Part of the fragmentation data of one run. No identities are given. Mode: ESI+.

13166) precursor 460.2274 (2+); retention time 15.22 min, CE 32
Peak m/z	189.043	207.054	233.069	277.095	420.224	442.239	442.740	607.376
Relative	7	5	16	9	10	100	33	6

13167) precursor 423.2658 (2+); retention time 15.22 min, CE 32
Peak m/z	58.744	80.948	89.060	121.064	133.087	138.763	144.077	165.093	184.073	314.274	407.208	408.219	421.239	525.286	669.410	713.440	733.398	734.390
Relative	9	17	37	29	25	10	10	11	28	11	14	10	17	24	16	14	100	28

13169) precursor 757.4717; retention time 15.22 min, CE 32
Peak m/z	111.043	127.037	155.069	171.063	183.101	184.075	185.080	191.883	199.096	243.121	271.154	287.146	291.804	303.805	307.805	331.176	391.200	405.874	435.212	439.921	453.929	507.277	523.275	596.904	598.890	757.472
Relative	3	2	2	4	2	2	1	2	5	3	3	5	3	3	2	3	2	3	2	6	3	3	2	3	7	100

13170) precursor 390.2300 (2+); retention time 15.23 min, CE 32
Peak m/z	80.947	121.065	390.228	668.109	757.474	758.480	777.503
Relative	3	5	100	3	20	6	3

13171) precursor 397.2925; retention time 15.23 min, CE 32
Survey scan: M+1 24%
Peak m/z	77.005	80.948	142.940	184.071	280.764	292.294	302.770
Relative	58	100	89	51	47	57	66

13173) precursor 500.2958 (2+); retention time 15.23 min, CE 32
Peak m/z	125.062	125.085	442.737	500.296	977.604	978.593
Relative	1	1	1	100	7	3

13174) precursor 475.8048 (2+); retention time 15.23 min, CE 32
Peak m/z	89.060	107.049	121.065	133.086	144.077	147.080	149.060	163.111	165.091	166.091	177.112	188.104	210.119	233.070	233.190	277.217	407.206	451.231	525.286	569.316	613.343	657.363	713.454	757.484	801.493	821.453	822.454	933.568
Relative	42	50	30	31	11	8	31	11	11	13	9	17	14	12	10	13	14	17	16	33	26	20	14	20	17	100	33	13

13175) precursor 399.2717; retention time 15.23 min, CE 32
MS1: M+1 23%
Peak m/z	315.154	399.274
Relative	1	100

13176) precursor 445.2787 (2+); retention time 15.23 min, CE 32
Peak m/z	80.948	89.060	121.065	133.086	144.077	165.091	166.091	177.111	184.074	188.102	207.779	233.191	277.216	302.771	378.717	407.201	445.275	451.229	525.286	567.354	569.306	601.324	613.333	669.428	713.436	757.459	777.424	778.433
Relative	17	56	36	36	16	12	17	10	12	9	8	11	11	12	8	13	62	8	27	8	26	9	16	11	29	18	100	36

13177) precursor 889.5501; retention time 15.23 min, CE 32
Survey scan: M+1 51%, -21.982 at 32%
Peak m/z	111.042	141.053	155.068	171.063	185.078	199.094	215.090	243.121	257.139	271.152	287.144	302.813	315.176	331.175	347.172	375.203	419.232	463.255	479.250	523.272	551.316	567.293	595.346	611.320	639.359	655.351	817.460	889.551
Relative	1	1	2	1	1	3	1	2	1	1	2	1	1	1	1	2	1	2	1	1	2	1	1	1	2	1	1	100

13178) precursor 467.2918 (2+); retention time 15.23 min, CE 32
Peak m/z	80.948	89.060	121.065	133.086	144.077	165.091	166.092	177.112	188.105	210.113	233.191	277.219	363.180	407.206	451.230	481.260	495.258	525.288	569.321	613.337	657.359	669.416	713.441	757.469	801.496	821.454	822.448	845.496
Relative	9	77	25	38	22	12	22	14	19	9	15	20	10	28	33	8	14	23	31	33	14	9	29	51	32	100	32	9

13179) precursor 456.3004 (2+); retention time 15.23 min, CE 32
Peak m/z	114.059	114.074	148.845	168.198	889.549	890.554
Relative	11	8	7	7	100	34

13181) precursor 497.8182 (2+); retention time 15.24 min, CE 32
Peak m/z	89.060	121.064	133.086	144.077	147.080	165.093	166.092	177.112	184.073	188.103	210.117	233.071	233.189	277.217	407.204	451.225	495.258	525.289	569.315	613.336	657.368	701.399	757.484	801.502	845.512	865.475	866.482	977.596
Relative	67	31	49	18	12	18	19	15	12	20	25	18	19	20	22	18	15	17	28	49	40	18	20	29	20	100	32	12

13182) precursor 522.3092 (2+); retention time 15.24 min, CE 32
Peak m/z	130.565	130.590	464.754	465.255	522.310	1021.631	1022.633
Relative	1	1	2	1	100	10	4

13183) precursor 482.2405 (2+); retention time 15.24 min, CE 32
Peak m/z	80.948	145.018	164.922	184.073	189.044	233.070	277.097	291.805	302.801	303.805	419.854	442.236	449.903	453.887	464.252	464.754	467.906	651.415	695.443
Relative	4	5	4	8	7	12	4	4	4	8	12	11	6	10	100	38	16	4	5

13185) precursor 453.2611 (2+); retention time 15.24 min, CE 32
Peak m/z	80.948	89.060	93.465	102.775	121.065	184.072	233.069	262.753	372.805	451.240	453.262	525.291	569.311	713.454	757.477	777.419
Relative	3	6	2	2	3	2	4	2	2	3	100	4	4	2	3	18

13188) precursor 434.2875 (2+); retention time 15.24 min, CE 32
Peak m/z	121.065	304.539	845.513
Relative	38	40	100

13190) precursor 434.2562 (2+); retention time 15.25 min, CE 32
Peak m/z	68.080	121.066	184.074	217.017	256.004	264.271	424.800	425.297	425.805	434.256	845.518	846.527
Relative	1	1	3	2	2	2	2	5	2	100	11	4

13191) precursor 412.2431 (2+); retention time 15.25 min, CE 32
Peak m/z	80.948	91.056	204.980	302.835	412.243	801.500	802.487
Relative	5	4	3	3	100	17	5

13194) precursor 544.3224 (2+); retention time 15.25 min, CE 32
Peak m/z	89.060	136.067	142.939	184.074	486.766	544.322	1065.657	1066.656
Relative	1	1	1	1	1	100	8	4

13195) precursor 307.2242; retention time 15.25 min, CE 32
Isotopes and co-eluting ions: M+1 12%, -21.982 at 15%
Peak m/z	63.902	80.947	84.959	152.837	202.870	203.874	204.871	206.889	218.868	220.878	221.879	222.881	265.175	278.848	302.810	307.222
Relative	1	2	1	1	2	1	3	1	2	4	2	2	3	2	2	100

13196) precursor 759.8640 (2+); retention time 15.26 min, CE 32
Peak m/z	184.074	291.804	303.806	307.802	331.799	397.906	405.874	423.887	435.919	437.919	439.916	440.913	453.930	538.873	556.882	584.905	596.897	597.902	598.891	599.892	600.891	612.896	757.867	920.834	921.834
Relative	4	7	5	5	4	4	12	5	10	5	26	6	12	5	5	8	16	9	100	32	8	5	20	10	5

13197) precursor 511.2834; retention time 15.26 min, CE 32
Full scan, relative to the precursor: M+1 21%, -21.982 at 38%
Peak m/z	142.939
Relative	100

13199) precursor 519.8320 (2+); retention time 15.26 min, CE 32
Peak m/z	86.097	89.060	104.108	133.087	184.074	657.363	909.508
Relative	5	6	4	4	100	4	8

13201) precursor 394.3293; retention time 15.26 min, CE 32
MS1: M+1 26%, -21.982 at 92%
Peak m/z	80.948	137.047	184.074	218.865	394.330
Relative	5	3	12	2	100

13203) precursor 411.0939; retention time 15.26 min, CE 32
Peak m/z	164.920	184.074	411.093
Relative	5	4	100

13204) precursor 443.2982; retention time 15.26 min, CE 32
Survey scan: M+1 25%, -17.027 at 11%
Peak m/z	80.948	275.108	443.299
Relative	1	1	100

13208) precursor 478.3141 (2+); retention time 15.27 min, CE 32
Peak m/z	78.489	86.096	107.967	184.072	302.797	322.694	337.269	364.326	546.877	933.557	934.567
Relative	23	46	24	38	40	31	51	27	26	100	61

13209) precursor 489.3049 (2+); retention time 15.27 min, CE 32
Peak m/z	80.948	89.059	98.366	105.807	108.964	184.074	191.696	281.500	841.276
Relative	100	58	43	48	42	53	51	49	54

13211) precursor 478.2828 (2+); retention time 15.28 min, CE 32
Peak m/z	66.624	76.089	80.948	86.096	95.853	124.998	164.919	184.073	233.745	337.275	432.356	478.284	933.554	934.583
Relative	2	2	3	5	2	2	2	2	2	26	2	100	7	2

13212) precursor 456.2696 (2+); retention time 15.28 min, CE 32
Peak m/z	80.948	121.065	190.872	191.874	201.864	202.873	203.882	208.884	218.871	219.875	255.559	261.923	308.940	334.815	349.813	363.811	393.856	411.863	423.898	441.911	453.271	456.269	889.555
Relative	6	4	4	4	9	5	24	7	4	8	4	9	9	4	4	5	10	21	6	19	5	100	7

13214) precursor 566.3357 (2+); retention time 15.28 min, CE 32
Peak m/z	80.948	86.096	89.060	104.107	121.065	133.086	141.572	141.593	146.981	184.073	291.066	401.508	507.253	566.336	1109.677	1110.656
Relative	1	1	1	1	1	1	1	1	1	1	1	1	1	100	8	4

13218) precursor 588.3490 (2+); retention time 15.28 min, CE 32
Peak m/z	82.062	89.060	99.400	131.192	133.085	184.073	250.326	356.174	588.349	1090.851	1153.726	1154.680
Relative	1	1	1	1	1	1	1	1	100	1	7	4

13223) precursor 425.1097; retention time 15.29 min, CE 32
Peak m/z	80.948	184.074	210.165	281.138	365.194	421.239	423.251	425.105
Relative	7	9	5	25	71	7	22	100

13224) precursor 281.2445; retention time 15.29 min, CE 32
Peak m/z	50.928	55.055	57.070	69.070	80.948	81.070	83.086	95.086	106.912	109.103	119.088	123.117	141.127	165.092	180.889	208.882	226.891	238.896	252.903	281.247
Relative	4	5	6	10	9	7	6	10	5	6	5	6	7	6	12	11	11	9	6	100

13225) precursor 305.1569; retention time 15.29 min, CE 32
Peak m/z	51.941	67.935	68.943	84.938	102.949	184.864	201.865	202.874	203.880	216.891	217.859	218.868	218.911	219.874	220.884	221.885	230.869	232.883	234.899	236.881	242.906	258.844	273.972	276.853	290.962	305.159
Relative	8	13	2	4	3	2	15	32	11	5	4	41	3	17	52	6	5	4	9	3	8	2	2	6	13	100

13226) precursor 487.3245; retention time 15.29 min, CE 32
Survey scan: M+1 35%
Peak m/z	121.841	136.931	184.076	287.148	487.324
Relative	1	1	1	1	100

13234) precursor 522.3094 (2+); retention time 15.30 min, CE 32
Peak m/z	80.948	104.107	124.938	129.216	167.980	184.073	185.990	204.937	218.399	442.280	461.202	479.215
Relative	29	38	58	18	70	100	34	15	16	47	38	21

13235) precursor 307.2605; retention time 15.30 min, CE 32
Peak m/z	54.064	80.947	84.937	84.959	95.084	202.871	203.873	204.872	218.867	220.877	222.879	278.849
Relative	21	62	29	28	33	70	37	37	64	100	63	37

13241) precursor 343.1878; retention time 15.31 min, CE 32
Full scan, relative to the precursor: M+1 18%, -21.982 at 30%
Peak m/z	57.071	84.959	240.234	251.206	283.264	284.267	294.955
Relative	43	38	80	31	100	47	42

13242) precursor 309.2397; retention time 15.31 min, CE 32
Peak m/z	60.980	72.937	80.948	84.937	84.960	90.948	143.051	188.855	190.873	191.878	206.869	207.876	208.883	209.890	218.867	220.885	221.152	224.877	226.896	236.878	252.872	262.895	276.949	280.847	294.955
Relative	12	51	23	13	15	12	12	17	57	16	39	12	100	18	19	17	27	31	13	32	11	44	21	13	36

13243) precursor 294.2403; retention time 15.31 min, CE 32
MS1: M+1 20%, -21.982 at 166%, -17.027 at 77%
Peak m/z	80.949	84.960	164.919	190.874	208.884	219.868	221.883	222.897	236.879	247.904	248.905	250.894	265.826	266.825	268.907	294.243
Relative	5	4	11	10	16	7	11	5	11	5	6	13	7	18	8	100

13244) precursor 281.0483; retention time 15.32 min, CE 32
Peak m/z	57.071	62.912	71.085	80.947	81.070	91.055	95.085	109.102	119.087	123.117	164.919	165.093	202.892	208.885	217.955	222.981	226.886	238.892
Relative	51	32	34	41	58	41	100	42	33	31	35	53	32	49	31	32	33	42

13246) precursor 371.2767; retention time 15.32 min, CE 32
Peak m/z	73.047	80.948	89.061	91.057	105.071	110.104	121.101	135.116	147.116	148.119	202.833	202.873	218.869	220.884	265.150	268.982	285.009	299.066	304.941	310.930	312.299	322.952	328.947	336.973	339.072	355.072	371.274
Relative	26	8	4	20	5	4	5	5	10	10	5	19	11	11	5	6	35	4	22	11	19	21	5	5	6	23	100

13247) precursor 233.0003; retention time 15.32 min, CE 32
Peak m/z	56.965	84.960	99.080	100.991	106.960	107.086	136.921	154.932	155.038	172.943	173.049	183.035	186.958	186.998	189.017	190.954	191.061	201.045	204.969	205.012	219.018	219.060
Relative	6	21	10	8	4	4	15	20	23	20	75	6	14	5	10	7	14	100	7	13	23	7

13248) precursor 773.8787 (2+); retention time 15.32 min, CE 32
Peak m/z	184.073	291.806	303.800	397.903	405.876	435.928	437.918	439.916	440.918	453.921	584.907	585.912	594.896	596.891	598.892	599.896	600.898	612.898	613.906	743.881	755.874	757.865	758.877	759.857	771.865	916.847	917.855	918.840
Relative	20	11	8	10	14	13	10	55	11	12	27	9	11	21	100	35	12	21	7	13	8	43	20	9	15	34	20	9

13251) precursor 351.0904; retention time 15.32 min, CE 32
Peak m/z	67.935	80.948	84.938	164.921	184.863	200.857	201.864	202.874	203.878	212.040	216.890	218.868	219.873	220.884	230.869	234.900	258.864	272.984	274.980	286.935	304.943	322.955	336.953	340.961	351.091
Relative	13	12	12	9	8	6	11	82	9	5	9	73	11	71	7	8	8	9	9	12	75	100	8	9	61

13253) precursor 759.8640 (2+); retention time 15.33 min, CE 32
Peak m/z	184.074	291.806	303.807	307.799	331.798	397.905	405.873	423.884	435.922	437.920	439.916	440.921	453.930	538.871	556.879	584.903	596.898	597.898	598.891	599.892	600.897	612.891	757.865	920.841	921.845
Relative	5	6	5	5	4	5	12	5	11	5	25	5	11	4	4	6	17	9	100	29	7	5	19	11	4

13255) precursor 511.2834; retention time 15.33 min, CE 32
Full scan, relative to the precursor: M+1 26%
Peak m/z	142.939	184.074
Relative	100	7

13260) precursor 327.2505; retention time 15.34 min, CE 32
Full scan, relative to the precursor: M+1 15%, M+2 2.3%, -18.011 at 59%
Peak m/z	80.948	98.984	174.992	327.251
Relative	1	8	2	100

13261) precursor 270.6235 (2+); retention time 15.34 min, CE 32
Peak m/z	53.240	84.960	136.931	154.941	183.912	192.958	196.958	200.893	210.931	210.970	213.957	214.915	218.891	223.947	224.954	228.946	238.965	255.972	257.144	302.795	343.195	344.199	479.187	480.188	497.202	498.201
Relative	5	6	16	13	4	9	4	4	22	13	7	4	6	4	8	9	5	9	4	5	65	14	100	18	16	4

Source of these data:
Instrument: Thermo Q Exactive HF-X Orbitrap
Study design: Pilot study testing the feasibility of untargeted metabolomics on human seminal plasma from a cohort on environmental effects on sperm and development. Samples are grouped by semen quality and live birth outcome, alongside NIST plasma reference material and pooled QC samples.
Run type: pooled QC
Sample: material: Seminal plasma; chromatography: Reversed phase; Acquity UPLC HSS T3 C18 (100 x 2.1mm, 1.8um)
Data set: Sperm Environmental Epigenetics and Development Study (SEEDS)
